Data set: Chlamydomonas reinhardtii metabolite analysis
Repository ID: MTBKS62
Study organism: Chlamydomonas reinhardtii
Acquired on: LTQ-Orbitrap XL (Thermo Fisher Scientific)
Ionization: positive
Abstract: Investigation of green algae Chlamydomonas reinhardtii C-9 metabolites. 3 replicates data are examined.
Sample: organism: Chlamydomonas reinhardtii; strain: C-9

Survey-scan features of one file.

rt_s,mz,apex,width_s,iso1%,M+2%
270,736.3811,6.3e4,22,-,-
270,498.5793,4.6e4,36,-,-
270,411.4425,4.5e4,25,-,-
270,555.9351,3.7e4,49,-,-
270,406.9465,3.5e4,11,-,-
270,1120.6697,3.4e4,29,-,-
270,535.9386,3.2e4,20,-,-
270,817.4213,3.0e4,103,-,-
273,563.3396,9.0e4,43,-,-
273,811.3789,6.7e4,64,-,-
273,608.2730,5.3e4,53,-,-
275,1007.4529,7.8e4,16,-,-
275,743.0325,7.2e4,22,-,-
275,535.6050,7.1e4,16,-,-
275,307.9923,6.9e4,42,-,-
275,308.0091,6.9e4,42,-,-
275,920.8264,6.5e4,11,-,-
275,309.9893,6.2e4,40,-,-
275,1118.6153,6.2e4,11,-,-
275,810.4729,5.2e4,36,113,-
275,312.0038,4.6e4,36,-,-
275,1226.0812,4.6e4,22,-,-
275,986.3082,4.5e4,42,-,-
275,1197.2552,4.4e4,20,-,-
275,420.6896,4.3e4,40,-,-
275,886.3851,3.9e4,27,-,-
275,1238.5636,3.7e4,27,-,-
275,1204.5821,3.5e4,27,-,-
275,821.3771,3.4e4,24,-,-
275,881.3824,3.3e4,22,-,-
275,810.8124,3.3e4,20,-,-
275,198.7834,3.3e4,40,-,-
275,1197.5897,3.2e4,25,-,-
275,610.3102,3.1e4,29,-,-
275,1204.9157,3.0e4,26,-,-
275,308.9979,3.0e4,49,-,-
275,270.9509,3.0e4,66,-,-
277,1448.4507,9.9e4,57,-,-
277,810.8394,6.1e4,20,-,-
277,1363.7664,4.7e4,35,-,-
